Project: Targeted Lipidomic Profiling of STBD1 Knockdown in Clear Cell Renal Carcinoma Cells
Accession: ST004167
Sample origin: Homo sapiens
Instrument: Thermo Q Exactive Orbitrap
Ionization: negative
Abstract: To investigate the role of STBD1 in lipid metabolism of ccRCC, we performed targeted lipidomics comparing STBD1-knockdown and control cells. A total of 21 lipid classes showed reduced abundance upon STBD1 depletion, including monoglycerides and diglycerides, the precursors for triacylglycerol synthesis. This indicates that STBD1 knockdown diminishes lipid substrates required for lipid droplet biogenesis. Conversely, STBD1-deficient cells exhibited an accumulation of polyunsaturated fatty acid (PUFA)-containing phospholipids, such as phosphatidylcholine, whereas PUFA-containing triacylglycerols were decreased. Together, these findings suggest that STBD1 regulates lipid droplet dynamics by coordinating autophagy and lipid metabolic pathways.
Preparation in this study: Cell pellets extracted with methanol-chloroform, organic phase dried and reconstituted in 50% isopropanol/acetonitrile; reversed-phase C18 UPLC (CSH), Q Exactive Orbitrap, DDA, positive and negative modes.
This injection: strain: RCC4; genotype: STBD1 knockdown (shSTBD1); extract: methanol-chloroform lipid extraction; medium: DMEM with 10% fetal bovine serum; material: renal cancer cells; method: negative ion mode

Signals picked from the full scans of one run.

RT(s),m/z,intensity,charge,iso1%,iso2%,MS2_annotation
6,324.8461,4.9e5,-,-,-,
6,370.8390,2.2e5,-,-,-,
7,224.9084,7.3e5,-,-,-,
7,241.8987,3.3e5,-,-,-,
9,214.8795,4.3e5,-,-,-,
19,205.8392,3.6e5,-,-,-,
19,207.8363,3.5e5,-,-,-,
30,200.8512,1.2e6,1,3,-,
30,443.8235,6.3e5,1,32,-,
31,215.8456,3.0e5,-,-,-,
31,567.8295,3.0e5,1,46,41,
33,200.8583,5.1e6,-,-,-,
33,417.8759,1.2e6,1,39,13,
33,259.9006,4.3e5,-,-,-,
33,300.7765,2.9e5,-,-,-,
35,258.9007,1.7e6,-,-,-,
35,201.8585,1.2e6,-,-,-,
35,300.7844,5.0e5,-,-,-,
35,242.9056,2.6e5,-,-,-,
36,299.7764,7.8e5,-,-,-,
36,445.8203,4.3e5,-,-,-,
36,202.8570,3.3e5,1,7,-,
38,340.9403,5.5e5,1,28,-,
38,201.8488,3.0e5,1,14,14,
43,319.8172,5.6e5,-,-,-,
43,321.8141,5.3e5,-,-,-,
43,263.7722,2.8e5,-,-,-,
43,261.7752,2.8e5,-,-,-,
44,212.9104,2.2e6,-,-,-,
44,216.8534,6.4e5,-,-,-,
44,234.8196,3.8e5,-,-,-,
46,243.0620,6.2e6,1,9,-,
47,248.9604,4.0e6,-,-,-,
47,335.0611,1.3e6,-,-,-,
47,238.9314,9.0e5,-,-,-,
47,403.0469,6.2e5,-,-,-,
47,289.0679,5.9e5,-,-,-,
47,229.1554,4.0e5,-,-,-,
47,254.1244,3.9e5,-,-,-,
47,217.1189,3.7e5,-,-,-,
47,225.0612,3.7e5,-,-,-,
47,248.0539,3.7e5,-,-,-,
47,401.0789,2.4e5,-,-,-,
47,220.1010,2.3e5,-,-,-,
49,384.9355,1.4e6,-,-,-,
49,277.0737,1.2e6,-,-,-,
49,452.9231,1.1e6,-,-,-,
49,520.9104,7.1e5,-,-,-,
49,588.8980,4.3e5,-,-,-,
49,343.1399,3.0e5,-,-,-,
49,201.0376,2.6e5,-,-,-,
49,236.0151,2.1e5,-,-,-,
50,243.9680,9.4e5,-,-,-,
50,270.9893,4.1e5,-,-,-,
50,226.9626,3.5e5,-,-,-,
50,468.8969,3.2e5,-,-,-,
50,536.8844,2.3e5,-,-,-,
55,242.1761,6.3e5,1,14,-,
57,534.2281,1.1e6,1,36,9,
58,265.1480,3.6e6,1,12,5,
58,513.1224,1.9e6,1,31,8,
58,420.2509,1.2e6,1,24,-,
58,459.2029,8.6e5,1,28,7,
58,374.2451,7.3e5,1,24,-,
58,835.3882,6.5e5,1,54,18,
58,449.1740,3.1e5,1,33,31,
58,558.1196,2.2e5,1,31,-,
60,309.1710,4.3e5,1,15,-,
60,220.1465,2.1e5,-,-,-,
61,293.1761,5.4e6,1,20,2,C17H25O4-
61,236.1052,1.1e6,1,13,-,
61,221.1544,7.1e5,1,13,-,
61,393.1015,3.5e5,1,25,-,
61,431.1843,2.6e5,-,-,-,
63,356.9144,1.9e6,1,25,13,
63,239.1287,1.0e6,1,14,-,C13H19O4-
63,238.8146,2.3e5,-,-,-,
65,340.9404,1.6e6,1,24,5,
65,222.8405,3.6e5,-,-,-,
66,201.8586,6.1e5,1,4,3,
68,200.8585,2.3e6,-,-,-,
68,258.9008,8.4e5,-,-,-,
68,242.9057,2.5e5,-,-,-,
70,666.0602,3.4e5,1,51,16,
70,417.8761,3.4e5,1,38,13,
70,200.8515,3.3e5,-,-,-,
86,500.2789,3.6e5,1,31,6,
108,540.3311,5.9e5,1,29,6,
108,566.3466,5.6e5,1,29,6,LPC 18:1; C26H52NO7P [M+HCOO]-
111,641.3779,5.2e5,1,34,9,
112,573.3904,9.5e6,1,30,6,
112,572.3844,6.2e5,-,-,-,
112,478.2941,5.4e5,1,28,4,
112,513.3691,3.9e5,1,22,6,
112,709.3655,2.3e5,1,31,10,
115,599.3205,3.9e5,1,29,8,LPI 18:0; C27H53O12P [M-H]-
117,485.3380,2.5e6,1,25,4,
127,436.2839,7.1e5,1,24,-,C21H43NO6P-
133,462.2999,2.1e5,1,25,-,C23H45NO6P-
152,568.3628,5.0e5,1,32,6,
